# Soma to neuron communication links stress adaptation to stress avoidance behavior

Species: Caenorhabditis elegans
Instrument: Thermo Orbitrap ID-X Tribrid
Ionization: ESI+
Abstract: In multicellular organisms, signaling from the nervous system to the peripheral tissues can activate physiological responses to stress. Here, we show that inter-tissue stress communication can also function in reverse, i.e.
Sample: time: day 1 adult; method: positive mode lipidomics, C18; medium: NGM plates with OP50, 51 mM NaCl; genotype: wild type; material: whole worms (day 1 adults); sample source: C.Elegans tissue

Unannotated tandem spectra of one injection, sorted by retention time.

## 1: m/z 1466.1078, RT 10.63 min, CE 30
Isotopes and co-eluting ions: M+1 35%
m/z            Abundance [%]
734.5628       5
733.5568       7
185.0764       19
184.0732       100

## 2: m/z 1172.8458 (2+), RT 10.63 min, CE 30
m/z            Abundance [%]
1083.0094      24
929.4981       26
586.2172       21
399.3660       24
260.3405       21
205.8703       19
189.1824       22
184.0732       100

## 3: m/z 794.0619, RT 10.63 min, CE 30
m/z            Abundance [%]
184.0734       100

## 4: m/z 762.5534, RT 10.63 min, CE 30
m/z            Abundance [%]
702.5521       11
579.5670       8
578.5620       16
578.0374       8
370.7465       7
184.0732       100
171.1977       7
146.9822       19

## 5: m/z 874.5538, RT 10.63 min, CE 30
m/z            Abundance [%]
609.4886       100
571.6541       45
329.4022       51
184.0738       54
146.9817       55
116.0832       52
101.9731       43

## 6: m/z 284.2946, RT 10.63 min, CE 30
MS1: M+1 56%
m/z            Abundance [%]
284.2951       100
232.8150       42
93.0992        40
61.9897        40

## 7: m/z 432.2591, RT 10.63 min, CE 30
m/z            Abundance [%]
166.3532       100
69.6414        96
65.0006        80

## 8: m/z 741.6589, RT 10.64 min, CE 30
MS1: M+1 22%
m/z            Abundance [%]
600.5059       22
186.0777       20
185.0766       33
184.0732       100
184.0523       5

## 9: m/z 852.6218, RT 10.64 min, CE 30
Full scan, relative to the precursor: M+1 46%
m/z            Abundance [%]
794.5700       6
502.3268       8
184.0731       100
118.0854       4

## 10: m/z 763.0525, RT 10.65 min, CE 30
m/z            Abundance [%]
714.4327       9
579.5706       14
184.0735       100
179.9152       8
146.9820       21
106.8787       8
95.8832        7
86.0961        12

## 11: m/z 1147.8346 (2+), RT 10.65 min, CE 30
m/z            Abundance [%]
792.5499       18
754.5287       17
738.8804       12
466.5707       12
429.2511       14
184.3941       10
184.0728       100

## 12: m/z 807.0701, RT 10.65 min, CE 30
m/z            Abundance [%]
185.0772       5
184.0732       100
86.0965        6

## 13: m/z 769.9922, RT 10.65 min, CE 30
m/z            Abundance [%]
184.0733       100

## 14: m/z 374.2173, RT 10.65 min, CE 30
m/z            Abundance [%]
322.2597       99
260.6141       92
169.0879       86
152.1784       77
84.4405        100

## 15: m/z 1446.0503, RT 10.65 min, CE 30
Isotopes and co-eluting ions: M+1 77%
m/z            Abundance [%]
525.4953       9
184.0732       100

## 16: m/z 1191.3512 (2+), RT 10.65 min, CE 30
m/z            Abundance [%]
792.5594       16
470.7492       11
184.0730       100

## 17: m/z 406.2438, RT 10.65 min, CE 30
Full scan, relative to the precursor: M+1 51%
m/z            Abundance [%]
356.9424       97
301.9145       100
297.7120       89
153.2026       96

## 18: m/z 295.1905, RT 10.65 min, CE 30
m/z            Abundance [%]
227.4879       99
186.2260       100
179.8016       95
71.7085        93
53.6392        100

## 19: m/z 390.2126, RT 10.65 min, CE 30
m/z            Abundance [%]
167.0354       20
149.0234       100
142.0221       20
55.0743        20

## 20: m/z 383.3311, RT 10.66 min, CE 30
m/z            Abundance [%]
383.3323       100
339.3063       39
197.1848       37
100.6473       36
62.2968        40

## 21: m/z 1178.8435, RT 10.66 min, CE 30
m/z            Abundance [%]
341.3702       26
184.0739       100
146.9808       38

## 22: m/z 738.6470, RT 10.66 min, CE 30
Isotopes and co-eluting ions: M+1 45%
m/z            Abundance [%]
184.0733       100

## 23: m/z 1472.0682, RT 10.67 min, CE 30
m/z            Abundance [%]
185.0771       12
184.0732       100
184.0524       4

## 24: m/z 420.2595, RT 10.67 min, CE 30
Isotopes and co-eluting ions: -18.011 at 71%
m/z            Abundance [%]
341.2354       94
238.0656       83
160.8746       89
129.0170       88
117.9990       100

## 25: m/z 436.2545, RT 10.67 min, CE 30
m/z            Abundance [%]
432.9196       94
145.1823       94
111.9748       82
92.9431        81
71.0478        81
66.9429        100
56.9512        96

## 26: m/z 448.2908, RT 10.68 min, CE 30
m/z            Abundance [%]
318.9632       89
171.6047       86
89.7454        88
88.1122        99
87.6495        87
57.2258        97
57.2220        83
52.9778        100

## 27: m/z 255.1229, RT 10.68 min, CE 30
m/z            Abundance [%]
252.6655       97
167.3206       100
149.0788       86
142.0353       96
140.9552       100
102.6623       97

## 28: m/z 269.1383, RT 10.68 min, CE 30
m/z            Abundance [%]
165.0927       83
148.3341       100
76.5955        89
73.8032        92
71.8368        86
71.4315        91
68.7490        84

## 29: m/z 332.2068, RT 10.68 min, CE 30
m/z            Abundance [%]
169.0859       100
153.8134       75
119.3813       76
106.3057       74
72.4960        85
66.9625        68

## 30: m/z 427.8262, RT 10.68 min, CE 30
m/z            Abundance [%]
277.6545       92
108.1410       100
107.7312       84
62.3103        90

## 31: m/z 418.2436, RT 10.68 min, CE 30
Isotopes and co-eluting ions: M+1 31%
m/z            Abundance [%]
328.6043       89
266.3478       92
186.8032       88
138.5069       92
73.0496        100

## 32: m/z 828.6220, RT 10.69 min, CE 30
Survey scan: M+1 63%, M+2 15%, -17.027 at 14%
m/z            Abundance [%]
770.5692       7
184.0731       100

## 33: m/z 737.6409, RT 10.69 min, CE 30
m/z            Abundance [%]
184.0732       100

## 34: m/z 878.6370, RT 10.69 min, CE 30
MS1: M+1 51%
m/z            Abundance [%]
820.5825       5
184.0731       100
184.0523       5

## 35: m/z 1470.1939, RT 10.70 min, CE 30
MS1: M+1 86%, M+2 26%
m/z            Abundance [%]
185.0770       6
184.0731       100

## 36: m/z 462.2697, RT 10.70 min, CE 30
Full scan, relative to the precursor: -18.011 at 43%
m/z            Abundance [%]
388.1034       86
368.0870       87
97.0650        100
88.1123        100

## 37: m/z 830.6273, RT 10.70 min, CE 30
m/z            Abundance [%]
772.4949       14
648.5070       64
647.5023       15
266.8196       9
184.0732       100
146.9814       57

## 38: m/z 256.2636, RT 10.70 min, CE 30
m/z            Abundance [%]
256.2625       100
114.1027       20
64.9073        19

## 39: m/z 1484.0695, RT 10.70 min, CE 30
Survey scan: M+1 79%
m/z            Abundance [%]
771.5693       5
770.5643       6
185.0772       10
184.0730       100

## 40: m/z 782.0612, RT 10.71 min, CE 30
m/z            Abundance [%]
184.0732       100

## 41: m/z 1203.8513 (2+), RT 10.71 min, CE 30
m/z            Abundance [%]
1360.7640      69
580.9896       60
486.2996       61
387.8360       54
184.0740       100

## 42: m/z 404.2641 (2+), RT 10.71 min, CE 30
m/z            Abundance [%]
781.3098       97
415.2343       88
104.2501       100
99.2415        90
94.4489        88

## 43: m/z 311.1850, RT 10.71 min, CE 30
m/z            Abundance [%]
209.3392       89
108.1464       100

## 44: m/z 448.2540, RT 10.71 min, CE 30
m/z            Abundance [%]
167.8128       62
140.9689       56
88.1116        100
76.0852        56
51.0809        55

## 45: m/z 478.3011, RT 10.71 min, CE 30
m/z            Abundance [%]
206.1638       33
182.8978       33
88.1122        100
79.8791        29

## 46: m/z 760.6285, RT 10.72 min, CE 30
m/z            Abundance [%]
701.5544       8
577.5617       13
186.0772       11
185.0766       25
184.0731       100
86.0962        5

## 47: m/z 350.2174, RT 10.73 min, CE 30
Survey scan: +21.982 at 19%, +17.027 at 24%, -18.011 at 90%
m/z            Abundance [%]
213.0602       90
65.9719        82
64.0099        92
50.9506        100

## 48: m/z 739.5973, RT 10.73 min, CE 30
m/z            Abundance [%]
599.5027       5
185.0767       10
184.0733       100

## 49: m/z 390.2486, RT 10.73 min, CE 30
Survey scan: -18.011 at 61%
m/z            Abundance [%]
363.3629       13
281.9505       13
167.0328       15
149.0229       100
136.0263       11
71.0856        14

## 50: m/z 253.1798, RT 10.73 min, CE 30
m/z            Abundance [%]
175.0844       88
168.2247       89
163.6989       96
154.8728       89
98.5308        92
91.4589        100
64.6644        89

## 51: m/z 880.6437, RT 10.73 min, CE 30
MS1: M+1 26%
m/z            Abundance [%]
625.5180       65
468.6843       44
287.1133       45
229.9751       41
184.0741       100
164.1978       44
